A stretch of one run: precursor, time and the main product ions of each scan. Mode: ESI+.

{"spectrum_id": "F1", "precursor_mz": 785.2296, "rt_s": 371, "mz_array": [86.0981, 125.0005, 184.0734, 185.0771, 186.0790, 502.3213], "intensity_array": [2, 6, 100, 30, 13, 2]}

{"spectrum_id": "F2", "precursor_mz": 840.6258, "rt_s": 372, "mz_array": [184.0741, 780.0825, 780.5432, 782.5695, 840.6306], "intensity_array": [20, 4, 2, 100, 10]}

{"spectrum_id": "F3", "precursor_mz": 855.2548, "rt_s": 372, "mz_array": [268.9982, 283.0466, 284.0476, 300.0841, 342.0208, 343.0204, 345.0150, 355.0732, 356.0705, 356.9391, 357.0688, 358.0702, 360.0698, 371.1045, 373.0999, 375.0970, 432.0866, 447.1181, 448.1191, 820.1918, 820.2241, 855.2664], "intensity_array": [21, 20, 17, 17, 35, 50, 35, 21, 74, 18, 92, 68, 27, 46, 28, 37, 30, 45, 35, 34, 27, 100]}

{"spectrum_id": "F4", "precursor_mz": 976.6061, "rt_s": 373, "mz_array": [184.0730, 782.5704, 976.6002], "intensity_array": [11, 100, 18]}

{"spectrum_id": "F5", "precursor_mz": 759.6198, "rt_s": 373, "mz_array": [86.0985, 125.0007, 184.0741, 184.8560, 185.0762, 496.3397, 497.3437, 757.1681], "intensity_array": [4, 9, 100, 3, 38, 2, 3, 13]}

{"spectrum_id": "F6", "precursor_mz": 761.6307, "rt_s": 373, "mz_array": [125.0007, 184.0738, 185.0769, 186.0780, 187.0811, 759.1684, 759.5754], "intensity_array": [4, 100, 43, 30, 3, 6, 6]}

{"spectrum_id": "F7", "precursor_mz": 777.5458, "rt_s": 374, "mz_array": [163.0198, 319.1945, 342.0185, 355.0816, 356.0640, 372.1068, 386.0423, 419.2634, 446.1286, 478.3337, 502.2660, 502.3302, 521.3111, 575.5018, 637.4272, 640.2385, 640.2823, 649.4197, 664.2637, 737.4313, 775.0833, 777.5476], "intensity_array": [1, 1, 2, 1, 1, 1, 1, 1, 1, 11, 1, 14, 2, 8, 3, 1, 1, 7, 1, 2, 1, 100]}

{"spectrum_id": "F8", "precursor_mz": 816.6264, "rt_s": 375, "mz_array": [184.0737, 758.5721, 816.6231], "intensity_array": [17, 100, 17]}

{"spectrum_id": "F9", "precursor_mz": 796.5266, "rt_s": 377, "mz_array": [162.9566, 184.0735, 185.0701, 198.0864, 327.2886, 579.5317, 737.4653, 781.5554, 794.0727, 796.5279], "intensity_array": [3, 62, 3, 4, 4, 17, 22, 4, 3, 100]}

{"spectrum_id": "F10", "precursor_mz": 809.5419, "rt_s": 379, "mz_array": [86.0984, 125.0000, 184.0738, 185.0762, 807.0219], "intensity_array": [2, 5, 100, 29, 13]}

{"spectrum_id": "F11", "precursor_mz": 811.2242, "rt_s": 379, "mz_array": [125.0019, 184.0734, 185.0759, 186.0776, 616.1756, 617.1827, 808.0024, 808.0342], "intensity_array": [7, 100, 29, 9, 9, 46, 8, 4]}

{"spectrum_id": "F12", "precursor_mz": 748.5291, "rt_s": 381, "mz_array": [119.0888, 133.1061, 161.1292, 184.0739, 185.0759, 186.0771, 203.1807, 269.2276, 308.3196, 359.2581, 359.2752, 361.2744, 388.2630, 390.2758, 484.2814, 579.5322, 607.5103, 607.5516, 730.5207, 746.1693, 746.2375, 748.5354], "intensity_array": [1, 3, 1, 35, 12, 3, 1, 2, 1, 2, 2, 39, 26, 1, 4, 3, 14, 2, 5, 3, 3, 100]}

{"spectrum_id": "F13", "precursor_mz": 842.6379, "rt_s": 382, "mz_array": [184.0733, 659.5042, 783.4990, 784.5880, 842.6339], "intensity_array": [17, 4, 5, 100, 34]}

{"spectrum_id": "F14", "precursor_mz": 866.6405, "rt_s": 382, "mz_array": [184.0737, 808.5861, 866.6410], "intensity_array": [14, 100, 17]}

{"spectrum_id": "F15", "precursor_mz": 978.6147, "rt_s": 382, "mz_array": [184.0732, 784.5872, 978.6121], "intensity_array": [10, 100, 29]}

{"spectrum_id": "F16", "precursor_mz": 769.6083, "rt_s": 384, "mz_array": [184.0735, 185.0750, 579.5358, 580.5397, 628.5319, 752.5555], "intensity_array": [22, 3, 12, 100, 14, 8]}

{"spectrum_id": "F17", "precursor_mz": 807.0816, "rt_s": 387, "mz_array": [125.0017, 146.9820, 184.0747, 463.3372, 478.3340, 580.5217, 601.5162, 623.4918, 623.5092, 623.5303, 747.4956, 796.6001], "intensity_array": [8, 6, 100, 3, 5, 3, 4, 7, 3, 4, 21, 12]}

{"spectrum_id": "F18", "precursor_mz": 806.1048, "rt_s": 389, "mz_array": [184.0748, 185.0752, 715.4587, 781.5739, 785.5967, 786.5824, 797.5574, 797.6013], "intensity_array": [100, 8, 12, 21, 46, 8, 4, 4]}

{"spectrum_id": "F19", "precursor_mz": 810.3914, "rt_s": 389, "mz_array": [125.0007, 184.0743, 185.0773, 186.0793, 616.1801, 808.0250], "intensity_array": [3, 100, 22, 7, 11, 4]}

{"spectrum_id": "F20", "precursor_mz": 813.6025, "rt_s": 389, "mz_array": [125.0021, 184.0744, 185.0778, 186.0784, 341.3064, 342.3122, 492.3460, 626.5361, 627.5359, 628.5405, 796.5831, 813.6072], "intensity_array": [1, 11, 3, 3, 3, 2, 1, 1, 3, 40, 2, 100]}

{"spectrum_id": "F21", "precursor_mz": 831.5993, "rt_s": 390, "mz_array": [146.9826, 184.0742, 626.5270, 647.5029, 648.5081, 771.4972, 772.5005, 773.5908, 828.9302], "intensity_array": [3, 8, 7, 13, 83, 9, 100, 27, 3]}

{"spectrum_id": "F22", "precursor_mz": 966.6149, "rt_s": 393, "mz_array": [184.0745, 772.5874, 966.6191], "intensity_array": [15, 100, 31]}

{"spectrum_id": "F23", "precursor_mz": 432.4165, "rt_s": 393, "mz_array": [81.0767, 116.9692, 135.1205, 135.9786, 147.1162, 149.1301, 161.1339, 195.0359, 196.0396, 201.1584, 203.1767, 233.2273, 237.0829, 237.1070, 238.0839, 397.3836], "intensity_array": [6, 30, 4, 6, 13, 12, 24, 51, 12, 2, 14, 12, 51, 7, 48, 100]}

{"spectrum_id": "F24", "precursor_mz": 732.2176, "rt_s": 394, "mz_array": [86.1007, 125.0022, 184.0720, 185.0748], "intensity_array": [9, 8, 100, 7]}

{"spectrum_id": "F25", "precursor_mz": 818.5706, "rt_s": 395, "mz_array": [184.0734, 635.5010, 759.4917, 760.5861, 816.0157], "intensity_array": [100, 11, 9, 64, 6]}

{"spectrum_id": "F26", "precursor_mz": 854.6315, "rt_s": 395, "mz_array": [184.0724, 198.0841, 309.2773, 374.1068, 635.5112, 795.4717, 796.5872, 796.6312], "intensity_array": [28, 4, 3, 3, 5, 4, 100, 6]}

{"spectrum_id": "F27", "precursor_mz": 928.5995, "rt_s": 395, "mz_array": [184.0734, 734.5699, 928.5997], "intensity_array": [12, 100, 28]}

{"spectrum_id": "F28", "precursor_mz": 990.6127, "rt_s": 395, "mz_array": [184.0733, 197.0805, 795.6028, 796.5876, 832.5753, 990.6233], "intensity_array": [11, 4, 3, 100, 3, 21]}

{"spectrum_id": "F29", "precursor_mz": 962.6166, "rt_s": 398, "mz_array": [184.0740, 768.5938, 834.6017, 962.6203], "intensity_array": [30, 100, 15, 29]}

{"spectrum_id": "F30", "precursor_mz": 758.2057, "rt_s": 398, "mz_array": [124.9982, 147.0833, 184.0738], "intensity_array": [3, 4, 100]}

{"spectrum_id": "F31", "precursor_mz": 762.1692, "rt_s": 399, "mz_array": [86.0983, 125.0004, 184.0733, 185.0772, 496.3399, 760.5843], "intensity_array": [2, 7, 100, 19, 2, 23]}

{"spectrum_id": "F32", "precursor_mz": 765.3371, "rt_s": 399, "mz_array": [184.0702, 340.2812, 579.5341, 580.5405], "intensity_array": [4, 4, 33, 100]}

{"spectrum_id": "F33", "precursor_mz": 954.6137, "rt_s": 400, "mz_array": [184.0733, 760.5862, 954.6147], "intensity_array": [12, 100, 21]}

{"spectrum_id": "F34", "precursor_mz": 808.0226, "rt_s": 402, "mz_array": [125.0014, 184.0740, 185.0803, 614.1819, 761.5988, 794.6173, 794.6402], "intensity_array": [4, 100, 4, 2, 5, 9, 5]}

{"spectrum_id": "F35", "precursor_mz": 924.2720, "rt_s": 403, "mz_array": [147.0658, 207.0323, 221.0840, 223.0636, 266.9994, 281.0516, 297.0825, 341.0186, 355.0712, 371.1024, 415.0374, 429.0895, 445.1211, 503.1077, 519.1390, 577.1265, 593.1583, 651.1450, 873.2048, 889.2343, 921.3365, 924.2715], "intensity_array": [2, 2, 3, 5, 8, 15, 5, 21, 60, 57, 3, 50, 36, 8, 8, 2, 1, 3, 2, 28, 2, 100]}

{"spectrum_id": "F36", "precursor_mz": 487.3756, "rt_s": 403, "mz_array": [81.0728, 148.8919, 151.0747, 151.0955, 165.0919, 177.0892, 177.1052, 203.1035, 203.1216, 217.1224, 231.1370, 399.3201, 427.0041, 427.3524, 445.3714, 487.3756], "intensity_array": [6, 15, 4, 4, 22, 8, 4, 9, 13, 14, 19, 18, 57, 67, 41, 100]}

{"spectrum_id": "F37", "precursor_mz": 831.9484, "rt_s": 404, "mz_array": [184.0730, 185.0736, 185.0842, 600.4975, 649.5082, 810.5987, 811.6050, 811.6358, 812.6115, 831.9544], "intensity_array": [61, 2, 2, 5, 5, 100, 90, 16, 3, 3]}

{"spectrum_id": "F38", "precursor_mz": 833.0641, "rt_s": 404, "mz_array": [146.9842, 184.0732, 341.3036, 469.2874, 489.2372, 627.5117, 627.5350, 649.4784, 649.5168, 649.5618, 649.5898, 650.5070, 773.5081, 773.5524, 774.5139, 812.5914], "intensity_array": [7, 8, 4, 3, 5, 2, 11, 5, 100, 7, 8, 4, 70, 3, 5, 2]}

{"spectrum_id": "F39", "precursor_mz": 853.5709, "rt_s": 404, "mz_array": [125.0001, 184.0736, 185.0804, 186.0728, 186.0811, 357.0684, 373.1127, 506.4086, 837.6155, 853.5801], "intensity_array": [11, 100, 40, 15, 4, 8, 3, 7, 17, 16]}

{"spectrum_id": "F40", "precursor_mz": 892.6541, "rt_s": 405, "mz_array": [184.0731, 429.1024, 506.3546, 526.3299, 526.3508, 588.3486, 608.3212, 832.5770, 834.6009, 892.6437], "intensity_array": [21, 2, 3, 7, 4, 4, 3, 4, 100, 11]}

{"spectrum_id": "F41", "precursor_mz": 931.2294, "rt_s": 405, "mz_array": [222.0943, 282.0482, 358.0660, 359.0725, 373.0972, 374.0969, 431.0786, 432.0927, 433.0783, 896.2411, 931.2255], "intensity_array": [14, 4, 14, 51, 40, 31, 15, 33, 5, 67, 100]}

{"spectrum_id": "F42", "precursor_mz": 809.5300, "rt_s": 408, "mz_array": [125.0001, 184.0736, 502.3226, 603.5352, 625.5173, 626.5213, 750.5154, 786.5959, 791.6426, 807.0673], "intensity_array": [6, 100, 3, 3, 3, 7, 8, 16, 3, 2]}

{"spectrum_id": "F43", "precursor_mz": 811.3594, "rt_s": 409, "mz_array": [86.0985, 125.0005, 184.0740, 185.0764, 809.0306], "intensity_array": [2, 5, 100, 9, 3]}

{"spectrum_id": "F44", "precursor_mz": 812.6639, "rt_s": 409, "mz_array": [86.0982, 125.0004, 184.0739, 185.0763, 186.0782, 810.0297], "intensity_array": [3, 7, 100, 49, 22, 14]}

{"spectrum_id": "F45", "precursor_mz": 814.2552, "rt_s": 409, "mz_array": [125.0003, 184.0735, 185.0767, 186.0784, 187.0812, 628.5436, 811.0197, 812.6096], "intensity_array": [8, 100, 46, 23, 4, 2, 3, 47]}

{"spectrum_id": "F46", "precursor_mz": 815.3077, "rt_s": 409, "mz_array": [86.1002, 125.0003, 184.0727, 185.0772, 186.0798, 186.1000, 187.0804, 813.5983], "intensity_array": [5, 12, 100, 52, 25, 8, 11, 16]}

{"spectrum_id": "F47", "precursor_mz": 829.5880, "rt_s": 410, "mz_array": [162.9417, 184.0702, 341.3077, 343.1997, 502.3296, 506.3672, 507.3707, 526.3273, 526.3532, 627.5308, 665.4539, 677.4576, 687.4366, 688.2664, 688.3043, 789.4627, 829.5756], "intensity_array": [1, 1, 1, 1, 1, 15, 1, 14, 1, 5, 1, 7, 8, 1, 1, 5, 100]}

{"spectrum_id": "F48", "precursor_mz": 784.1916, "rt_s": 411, "mz_array": [125.0000, 184.0725, 185.0809], "intensity_array": [4, 100, 10]}

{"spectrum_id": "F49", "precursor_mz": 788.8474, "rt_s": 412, "mz_array": [86.0981, 125.0001, 184.0737, 185.0764, 186.0777, 786.1027], "intensity_array": [2, 5, 100, 43, 19, 11]}

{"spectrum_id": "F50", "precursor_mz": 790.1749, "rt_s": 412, "mz_array": [125.0004, 184.0738, 185.0765, 186.0780, 187.0837, 788.6102, 788.6594], "intensity_array": [9, 100, 40, 25, 2, 47, 3]}

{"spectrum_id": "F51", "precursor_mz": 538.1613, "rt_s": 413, "mz_array": [73.0515, 147.0664, 149.0666, 221.0876, 281.0536, 282.0493, 282.0634, 282.0768, 283.0489, 283.0770, 299.0803, 301.0608, 326.9578, 327.9726, 328.9661, 343.0300, 357.0765, 417.0376, 505.1080, 521.1369, 538.1619], "intensity_array": [1, 7, 4, 1, 33, 16, 6, 4, 37, 2, 1, 3, 4, 3, 5, 5, 1, 15, 41, 22, 100]}

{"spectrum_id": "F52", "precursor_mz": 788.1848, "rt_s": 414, "mz_array": [125.0003, 184.0737, 185.0765, 785.1268], "intensity_array": [6, 100, 19, 4]}

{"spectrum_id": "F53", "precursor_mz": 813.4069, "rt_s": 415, "mz_array": [125.0000, 184.0733, 185.0764, 186.0764, 628.5378, 811.0399], "intensity_array": [3, 100, 21, 10, 4, 4]}

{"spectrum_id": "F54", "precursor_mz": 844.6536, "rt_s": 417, "mz_array": [184.0732, 786.6020, 844.6422], "intensity_array": [16, 100, 31]}

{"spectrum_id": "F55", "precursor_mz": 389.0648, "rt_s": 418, "mz_array": [116.9687, 134.9789, 152.9881, 195.0359, 371.0563, 389.0662], "intensity_array": [35, 3, 2, 100, 16, 5]}

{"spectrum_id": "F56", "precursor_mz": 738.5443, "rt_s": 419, "mz_array": [107.0872, 203.1911, 269.2351, 280.2986, 361.2719, 378.2789, 597.5256, 738.5490], "intensity_array": [1, 1, 1, 2, 35, 22, 7, 100]}

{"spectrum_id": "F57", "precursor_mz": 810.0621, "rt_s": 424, "mz_array": [184.0734, 616.1805, 810.0681], "intensity_array": [100, 55, 7]}

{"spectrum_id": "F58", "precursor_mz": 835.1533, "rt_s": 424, "mz_array": [125.0007, 184.0739, 268.0031, 341.0253, 371.1062, 372.0999, 372.1250, 445.1400, 775.5357, 812.6245], "intensity_array": [3, 100, 3, 5, 3, 5, 4, 4, 14, 29]}

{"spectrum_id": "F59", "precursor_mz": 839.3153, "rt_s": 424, "mz_array": [124.9996, 184.0743, 185.0767, 186.0775, 818.6020, 824.5982, 835.9394, 835.9742, 836.6305, 837.6231], "intensity_array": [5, 100, 29, 8, 4, 3, 4, 3, 6, 56]}

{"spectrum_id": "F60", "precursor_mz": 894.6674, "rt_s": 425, "mz_array": [184.0738, 836.6190, 894.6705], "intensity_array": [12, 100, 12]}

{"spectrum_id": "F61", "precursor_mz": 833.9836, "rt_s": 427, "mz_array": [146.9807, 184.0737, 628.5418, 639.5225, 650.5167, 650.5411, 653.5683, 773.5031, 774.5172, 774.5627, 799.5352, 812.6212, 822.6001, 822.6385, 822.6588], "intensity_array": [11, 97, 6, 22, 100, 19, 11, 6, 96, 31, 13, 19, 6, 6, 13]}

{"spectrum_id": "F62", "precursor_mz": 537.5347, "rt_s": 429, "mz_array": [253.2724, 254.2755, 255.2831, 264.2676, 265.2723, 266.2739, 267.2705, 267.2820, 272.2850, 281.3071, 282.2770, 282.2898, 283.2841, 284.2854, 299.3065, 519.5319, 537.5366], "intensity_array": [3, 2, 1, 11, 19, 22, 2, 4, 2, 6, 7, 1, 6, 4, 2, 6, 100]}

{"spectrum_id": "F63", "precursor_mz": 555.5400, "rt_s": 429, "mz_array": [252.2719, 253.2737, 264.2692, 265.2718, 266.2764, 267.2702, 267.3000, 282.2769, 283.2842, 507.5122, 519.5198, 535.5148, 537.5337], "intensity_array": [3, 4, 17, 25, 22, 4, 2, 4, 8, 3, 9, 5, 100]}

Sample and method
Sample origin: Rattus norvegicus
Study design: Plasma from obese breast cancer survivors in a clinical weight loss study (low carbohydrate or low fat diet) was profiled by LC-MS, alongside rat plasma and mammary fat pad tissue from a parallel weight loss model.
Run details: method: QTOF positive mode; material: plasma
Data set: Metabolomics Workbench ST000661 - GNPS - CHOICE clinical weight loss study
